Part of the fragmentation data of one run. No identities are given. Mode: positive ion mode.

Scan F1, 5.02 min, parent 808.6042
[60.082]=4
[86.097]=17
[104.107]=2
[125.000]=9
[184.073]=100
[185.077]=3
[808.610]=11

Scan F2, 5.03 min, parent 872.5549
[86.097]=20
[104.107]=2
[125.000]=11
[184.073]=100
[185.077]=4
[804.552]=6
[836.581]=4
[872.550]=5

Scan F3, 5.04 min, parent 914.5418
[86.097]=19
[125.000]=11
[184.073]=100
[185.077]=3
[878.567]=2
[914.545]=12

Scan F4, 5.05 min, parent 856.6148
[60.082]=3
[86.097]=20
[125.000]=8
[184.073]=100
[185.077]=3
[637.481]=3
[673.539]=3
[798.565]=18
[799.569]=6

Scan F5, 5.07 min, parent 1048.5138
[86.097]=21
[98.985]=3
[125.000]=16
[184.073]=100
[185.077]=4
[1048.516]=29

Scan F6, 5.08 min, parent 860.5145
[60.082]=4
[86.097]=22
[125.000]=10
[184.073]=100
[185.077]=7
[198.089]=3
[860.523]=11

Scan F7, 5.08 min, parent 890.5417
[86.097]=20
[125.000]=11
[184.073]=100
[185.077]=4
[198.089]=3
[890.545]=14

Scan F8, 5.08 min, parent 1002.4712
[71.074]=3
[86.097]=26
[98.985]=3
[125.000]=15
[184.073]=100
[185.077]=6
[711.516]=7
[966.534]=5
[1002.481]=24

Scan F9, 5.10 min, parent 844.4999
[60.082]=3
[86.097]=22
[125.000]=11
[184.073]=100
[185.077]=3
[661.479]=3
[785.471]=3
[844.505]=12

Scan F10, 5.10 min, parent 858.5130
[60.082]=4
[71.074]=2
[86.097]=23
[125.000]=11
[184.073]=100
[185.077]=4
[198.089]=3
[799.574]=3
[800.577]=4
[822.540]=3
[858.518]=13

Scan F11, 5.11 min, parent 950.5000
[86.097]=21
[104.107]=2
[125.000]=11
[184.073]=100
[185.077]=6
[198.089]=4
[891.546]=3
[892.542]=9
[914.529]=2
[950.504]=6

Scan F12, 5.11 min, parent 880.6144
[86.097]=18
[104.108]=2
[125.000]=8
[184.073]=100
[185.077]=5
[822.563]=16
[823.566]=5

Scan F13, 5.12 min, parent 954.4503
[71.074]=2
[86.097]=27
[125.000]=13
[184.073]=100
[185.077]=7
[198.090]=3
[918.480]=3
[954.447]=15

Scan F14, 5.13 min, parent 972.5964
[71.074]=3
[86.097]=23
[104.108]=2
[125.000]=11
[184.073]=100
[185.077]=4
[878.578]=2
[914.543]=15
[915.545]=6

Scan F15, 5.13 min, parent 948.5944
[86.097]=19
[125.000]=11
[184.073]=100
[185.077]=3
[198.089]=4
[890.543]=18
[891.547]=6
[912.529]=2

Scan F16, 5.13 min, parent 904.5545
[86.097]=19
[125.000]=11
[184.073]=100
[185.077]=5
[845.507]=3
[846.491]=9
[847.496]=3

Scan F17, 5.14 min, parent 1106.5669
[86.097]=22
[98.985]=3
[125.000]=13
[184.073]=100
[185.077]=5
[1047.521]=6
[1048.517]=29
[1049.519]=10

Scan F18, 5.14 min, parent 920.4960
[71.074]=2
[86.097]=20
[125.000]=11
[184.073]=100
[185.077]=7
[848.550]=2
[884.521]=3
[920.496]=6

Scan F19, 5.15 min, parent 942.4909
[71.074]=3
[86.097]=22
[125.000]=13
[184.073]=100
[185.077]=6
[942.495]=11

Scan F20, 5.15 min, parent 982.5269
[71.074]=2
[86.097]=21
[125.000]=12
[184.073]=100
[185.077]=6
[198.089]=3
[914.523]=3
[944.555]=3
[945.558]=3
[946.553]=6
[947.558]=2
[982.532]=10

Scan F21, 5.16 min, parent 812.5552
[60.082]=4
[86.097]=17
[125.000]=10
[184.073]=100
[185.077]=3
[812.557]=14

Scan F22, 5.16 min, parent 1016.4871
[71.074]=3
[86.097]=24
[98.985]=3
[104.108]=2
[125.000]=15
[184.073]=100
[185.077]=5
[198.089]=3
[980.511]=2
[1016.489]=20

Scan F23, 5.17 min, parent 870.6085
[86.097]=18
[125.000]=9
[184.073]=100
[185.078]=3
[812.557]=18
[813.562]=5

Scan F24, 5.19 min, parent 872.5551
[86.097]=19
[125.000]=10
[184.073]=100
[185.077]=5
[804.554]=3
[813.561]=4
[814.557]=8
[836.579]=3
[872.558]=3

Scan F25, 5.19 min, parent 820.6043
[60.082]=3
[86.097]=25
[125.000]=8
[146.982]=5
[184.073]=100
[185.077]=5
[637.480]=15
[638.486]=5
[756.554]=5
[761.470]=5
[788.579]=7
[789.580]=2

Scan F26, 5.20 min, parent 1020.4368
[71.074]=3
[86.097]=30
[98.985]=3
[125.000]=16
[184.073]=100
[185.077]=7
[198.089]=4
[1020.448]=26

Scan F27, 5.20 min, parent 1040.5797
[86.097]=22
[98.984]=2
[125.000]=12
[184.073]=100
[185.077]=6
[198.089]=3
[944.563]=2
[945.561]=2
[946.555]=5
[981.534]=3
[982.532]=12
[983.533]=4

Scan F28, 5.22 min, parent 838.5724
[60.082]=4
[86.097]=20
[125.000]=11
[184.073]=100
[185.077]=7
[838.569]=10

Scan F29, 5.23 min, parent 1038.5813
[86.097]=22
[125.000]=11
[184.073]=100
[185.077]=5
[198.089]=3
[944.558]=6
[980.532]=11
[981.528]=4

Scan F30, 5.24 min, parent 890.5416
[86.097]=22
[125.000]=13
[184.073]=100
[185.077]=3
[890.544]=16

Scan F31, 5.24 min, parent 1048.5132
[86.097]=23
[98.985]=3
[125.000]=14
[184.073]=100
[185.077]=5
[1048.517]=26

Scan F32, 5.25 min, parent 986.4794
[71.074]=2
[86.097]=22
[98.985]=2
[125.000]=14
[184.073]=100
[185.077]=7
[950.504]=3
[986.491]=12

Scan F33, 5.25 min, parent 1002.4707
[71.074]=3
[86.097]=25
[98.985]=2
[125.000]=15
[184.073]=100
[185.077]=6
[711.517]=6
[966.532]=4
[1002.480]=20

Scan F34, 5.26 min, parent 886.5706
[86.097]=20
[125.000]=12
[184.073]=100
[185.077]=4

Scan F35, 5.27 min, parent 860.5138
[60.082]=4
[71.074]=2
[86.097]=22
[125.000]=11
[184.073]=100
[185.077]=7
[198.089]=2
[860.513]=11

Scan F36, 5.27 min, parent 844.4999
[60.082]=4
[86.097]=18
[125.000]=10
[184.073]=100
[185.077]=3
[844.498]=10

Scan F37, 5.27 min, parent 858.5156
[60.082]=4
[86.097]=20
[125.000]=10
[184.073]=100
[185.077]=4
[799.568]=3

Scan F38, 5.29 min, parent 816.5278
[60.082]=5
[71.074]=2
[86.097]=22
[87.100]=2
[125.000]=12
[184.073]=100
[185.077]=9
[186.078]=3
[780.555]=2
[816.530]=13

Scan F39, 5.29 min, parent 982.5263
[71.074]=2
[86.097]=22
[104.107]=2
[125.000]=13
[184.073]=100
[185.077]=5
[198.089]=3
[914.523]=3
[945.553]=2
[946.554]=5
[982.535]=11

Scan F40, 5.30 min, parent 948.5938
[86.097]=18
[125.000]=10
[184.073]=100
[185.077]=3
[890.543]=25
[891.546]=8

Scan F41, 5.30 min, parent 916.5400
[86.097]=23
[125.000]=11
[184.073]=100
[185.077]=5
[657.506]=2
[658.512]=3
[916.545]=15

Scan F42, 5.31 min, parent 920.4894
[86.097]=20
[125.000]=11
[184.073]=100
[185.077]=8

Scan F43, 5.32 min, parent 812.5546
[60.082]=3
[86.097]=19
[125.000]=10
[184.073]=100
[185.077]=3
[812.556]=17

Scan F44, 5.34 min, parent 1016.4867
[71.074]=3
[86.097]=24
[98.985]=3
[125.000]=15
[184.073]=100
[185.077]=6
[198.089]=3
[980.513]=3
[1016.488]=20

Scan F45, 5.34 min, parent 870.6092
[86.097]=18
[125.000]=9
[184.073]=100
[185.077]=3
[812.556]=19
[813.559]=6

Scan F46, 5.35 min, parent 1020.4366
[71.074]=3
[86.097]=27
[98.985]=2
[104.108]=2
[125.000]=16
[184.073]=100
[185.077]=6
[198.089]=4
[1020.443]=31

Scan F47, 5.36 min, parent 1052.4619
[86.097]=25
[98.985]=4
[104.108]=2
[125.000]=17
[184.073]=100
[185.077]=7
[1052.475]=22

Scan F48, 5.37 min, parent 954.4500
[71.074]=3
[86.097]=22
[104.108]=2
[125.000]=12
[184.073]=100
[185.077]=7
[198.089]=2
[895.551]=3
[954.444]=12

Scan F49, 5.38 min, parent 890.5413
[86.097]=21
[125.000]=11
[184.073]=100
[185.077]=3
[890.543]=15

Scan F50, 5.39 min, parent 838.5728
[60.082]=3
[86.097]=19
[125.000]=10
[184.073]=100
[185.077]=6
[838.569]=9

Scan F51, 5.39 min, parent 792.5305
[60.082]=4
[71.074]=2
[86.097]=25
[125.000]=11
[184.073]=100
[185.077]=3
[792.530]=28

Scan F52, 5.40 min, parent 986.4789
[71.074]=2
[86.097]=23
[98.985]=2
[104.107]=2
[125.000]=13
[184.073]=100
[185.077]=6
[950.502]=3
[986.481]=12

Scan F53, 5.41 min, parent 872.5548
[86.097]=21
[125.000]=12
[184.073]=100
[185.077]=3
[872.557]=11

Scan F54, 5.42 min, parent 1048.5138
[86.097]=23
[98.985]=3
[125.000]=15
[184.073]=100
[185.077]=5
[1048.516]=23

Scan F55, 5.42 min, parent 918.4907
[86.097]=20
[125.000]=11
[184.073]=100
[185.077]=5

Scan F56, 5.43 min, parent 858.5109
[60.082]=4
[86.097]=22
[125.000]=11
[184.073]=100
[185.077]=3
[858.523]=13

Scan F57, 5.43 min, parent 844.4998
[60.082]=4
[86.097]=20
[125.000]=10
[184.073]=100
[185.077]=5
[844.499]=9

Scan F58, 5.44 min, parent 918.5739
[86.097]=19
[125.000]=10
[184.073]=100
[185.077]=5
[846.542]=2
[882.536]=2
[918.576]=9

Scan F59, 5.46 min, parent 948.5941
[86.097]=18
[125.000]=10
[184.073]=100
[185.077]=3
[890.544]=24
[891.547]=7

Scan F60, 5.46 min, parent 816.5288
[60.082]=4
[71.074]=2
[86.097]=25
[104.108]=2
[125.000]=13
[184.073]=100
[185.077]=5
[816.526]=19

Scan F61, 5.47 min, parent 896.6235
[86.097]=19
[125.000]=11
[184.073]=100
[185.077]=12
[186.078]=4
[838.572]=11
[839.577]=3

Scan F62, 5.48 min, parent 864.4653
[60.082]=3
[86.097]=21
[125.000]=11
[184.073]=100
[185.077]=7

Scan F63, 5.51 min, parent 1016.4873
[71.074]=2
[86.097]=20
[125.000]=13
[184.073]=100
[185.077]=5
[980.514]=3
[1016.486]=13

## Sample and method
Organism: Homo sapiens
Study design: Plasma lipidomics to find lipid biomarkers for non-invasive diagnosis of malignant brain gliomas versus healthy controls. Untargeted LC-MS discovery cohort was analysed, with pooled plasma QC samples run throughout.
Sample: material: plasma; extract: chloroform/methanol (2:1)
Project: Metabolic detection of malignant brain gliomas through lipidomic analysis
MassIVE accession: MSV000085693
